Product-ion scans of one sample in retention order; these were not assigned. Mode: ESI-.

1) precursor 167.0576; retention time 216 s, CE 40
68.9957 100
79.9573 28
80.9566 3
80.9652 2
83.0138 3
123.0454 2
151.0055 4
167.0576 55

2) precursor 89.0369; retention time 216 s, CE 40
71.0138 100
87.0086 87

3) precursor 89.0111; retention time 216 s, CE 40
71.0138 100
87.0087 80

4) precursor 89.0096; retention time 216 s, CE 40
71.0138 100
72.9931 19
87.0088 71

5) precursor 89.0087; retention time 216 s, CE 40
71.0138 100
87.0086 91

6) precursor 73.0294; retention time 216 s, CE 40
55.9819 1
73.0294 100

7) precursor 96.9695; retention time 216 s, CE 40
78.9590 100
78.9667 17
96.9696 17

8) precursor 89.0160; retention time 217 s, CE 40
57.9742 29
71.0138 95
87.0084 100

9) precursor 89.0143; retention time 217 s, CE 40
71.0138 100
87.0087 70

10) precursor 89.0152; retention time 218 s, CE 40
71.0136 100
75.9402 23
87.0086 68

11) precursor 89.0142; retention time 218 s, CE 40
71.0138 100
72.7058 31
87.0087 75

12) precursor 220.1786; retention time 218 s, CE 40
55.0388 1
147.9278 1
148.0528 5
205.1230 23
220.1787 100

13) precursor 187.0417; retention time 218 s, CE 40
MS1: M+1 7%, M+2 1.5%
71.0139 5
72.0169 3
100.9337 5
102.0561 13
114.0243 4
115.0207 100
115.9202 4
116.0239 97

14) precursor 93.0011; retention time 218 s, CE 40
65.0395 25
73.0114 51
74.9907 100
76.9876 57
93.0014 47

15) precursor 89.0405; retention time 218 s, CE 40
71.0138 100
87.0084 54

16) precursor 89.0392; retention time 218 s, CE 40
71.0138 100
87.0088 45

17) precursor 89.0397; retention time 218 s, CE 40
71.0138 100
87.0088 79

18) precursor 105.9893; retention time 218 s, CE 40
59.9963 100
64.0190 8
65.0143 9
78.9590 54
105.9896 11

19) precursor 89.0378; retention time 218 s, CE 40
71.0138 100
87.0086 77

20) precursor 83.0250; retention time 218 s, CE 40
55.0185 9
83.0250 100

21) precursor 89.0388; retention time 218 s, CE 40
71.0138 100
87.0087 100

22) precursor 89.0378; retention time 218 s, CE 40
71.0138 100
87.0088 79

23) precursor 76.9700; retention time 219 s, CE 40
59.9671 2
59.9852 3
76.9700 100

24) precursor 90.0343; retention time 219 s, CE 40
55.4912 25
72.0170 100
88.0121 47

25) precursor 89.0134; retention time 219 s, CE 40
69.4945 44
71.0138 100
87.0087 70

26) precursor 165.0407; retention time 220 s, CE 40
74.9907 8
78.9590 11
79.9573 77
80.9652 5
91.0220 4
93.0012 4
96.9694 4
121.0294 20
149.0094 100
165.0410 21

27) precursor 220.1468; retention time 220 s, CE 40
55.0364 1
55.0389 1
55.0442 1
55.0468 1
71.0921 1
134.0690 2
148.0533 6
148.9908 2
202.8494 2
205.1234 28
220.1469 100

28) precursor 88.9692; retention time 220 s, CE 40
156.0978 65
233.4776 100
271.9049 61
280.1548 65
291.2274 66
813.2217 84
962.5507 66
1042.7841 74
1170.1278 69

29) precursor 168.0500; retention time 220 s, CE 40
68.9953 5
69.9988 3
80.9560 2
81.9531 59
81.9612 10
82.9605 4
123.0080 2
125.0964 4
150.9877 4
153.0065 22
168.0491 100

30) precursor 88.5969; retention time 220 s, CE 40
52.9037 36
58.9109 31
71.0138 85
77.9676 35
87.0086 100

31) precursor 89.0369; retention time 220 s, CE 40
50.0713 32
71.0137 100
87.0086 66

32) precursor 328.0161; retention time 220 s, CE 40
99.9259 4
116.9284 100
231.3209 2

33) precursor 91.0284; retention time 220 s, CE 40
59.9671 5
74.9907 100
91.0287 39

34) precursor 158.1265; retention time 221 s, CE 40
97.0294 2
97.0657 3
99.0099 2
125.9283 3
158.1268 100

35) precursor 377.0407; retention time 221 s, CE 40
78.9589 74
79.9570 9
83.9816 4
116.9283 38
149.0001 7
166.0545 49
167.0110 10
172.2020 4
177.0345 3
197.0220 15
202.8314 4
235.2164 6
258.9770 11
377.0407 100

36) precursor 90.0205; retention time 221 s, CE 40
72.0173 100
88.0123 57

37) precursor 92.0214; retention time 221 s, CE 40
59.9669 6
60.9665 6
65.0143 6
74.9906 31
75.9901 100
92.0202 14

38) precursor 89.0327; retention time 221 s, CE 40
71.0139 100
87.0089 96

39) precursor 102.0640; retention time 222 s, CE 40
73.0294 98
102.0640 100

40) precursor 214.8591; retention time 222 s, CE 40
97.9312 3
103.0564 2
114.9340 36
116.9284 42
126.9298 69
142.9248 14
153.1283 17
158.9197 10
197.1183 14
197.8565 100
214.8594 71

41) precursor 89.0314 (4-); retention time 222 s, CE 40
50.2008 45
55.7946 44
67.8628 43
71.0137 100
87.0088 69
91.4181 44
141.7322 51
180.6679 45
310.5675 54

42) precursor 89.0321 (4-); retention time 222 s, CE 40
52.9766 33
69.4808 37
71.0138 100
87.0085 50
92.5386 36
93.0644 39
106.4918 37
117.3390 36
133.1474 43
177.0588 42
235.5169 54

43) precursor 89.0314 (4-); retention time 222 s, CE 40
71.0137 100
87.0088 78

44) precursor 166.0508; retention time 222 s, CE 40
68.9957 3
79.9573 55
80.9650 4
150.0099 1
166.0541 100

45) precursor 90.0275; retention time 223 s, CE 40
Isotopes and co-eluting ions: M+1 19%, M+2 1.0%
72.0170 3
88.0119 2
90.0276 100

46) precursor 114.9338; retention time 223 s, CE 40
63.0351 1
71.0136 1
71.0501 4
97.9312 22
114.9340 100

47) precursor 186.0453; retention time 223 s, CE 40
71.0137 4
114.0242 65
115.0206 24
139.9316 3
186.0454 100

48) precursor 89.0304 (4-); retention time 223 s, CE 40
50.2489 36
68.4680 41
70.6086 43
71.0138 100
87.0087 79
184.1216 41
350.0468 49

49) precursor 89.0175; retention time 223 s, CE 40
71.0139 70
87.0088 100

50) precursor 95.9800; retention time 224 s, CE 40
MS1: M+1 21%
77.9695 100
78.9589 10
78.9668 2
95.9801 38

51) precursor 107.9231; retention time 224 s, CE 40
65.0145 3
66.0350 3
99.9257 100
100.9258 10

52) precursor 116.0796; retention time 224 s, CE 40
99.9256 100

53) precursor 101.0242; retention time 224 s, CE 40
57.0342 67
101.0242 100

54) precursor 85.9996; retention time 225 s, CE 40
51.9259 1
85.9995 100

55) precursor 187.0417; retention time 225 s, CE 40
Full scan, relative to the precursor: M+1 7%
71.0138 3
115.0207 71
187.0417 100

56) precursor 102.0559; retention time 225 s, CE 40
54.4418 5
60.5415 5
67.6357 6
73.0294 66
102.0557 100

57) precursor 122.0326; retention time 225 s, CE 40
78.9590 29
94.0298 55
94.0379 48
122.0334 100

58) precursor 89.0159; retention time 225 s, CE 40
62.3541 49
62.5670 66
71.0135 100
87.0086 96

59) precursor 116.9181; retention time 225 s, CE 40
99.9257 100

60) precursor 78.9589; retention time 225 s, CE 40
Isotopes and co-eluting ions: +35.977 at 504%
63.9620 1
78.9589 100

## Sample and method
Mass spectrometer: Thermo Q Exactive HF-X Orbitrap
Preparation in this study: Tissue (10 mg) extracted in 80% methanol with heavy-labelled internal standards; HILIC ZIC-pHILIC pH 9; Q Exactive HF-X, positive/negative polarity switching, full MS; pooled QC injected regularly.
Sample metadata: run type: pooled QC; method: data-dependent MS/MS, negative mode; chromatography: HILIC; SeQuant ZIC- pHILIC (150 x 2.1mm,5um); material: Brain
Title: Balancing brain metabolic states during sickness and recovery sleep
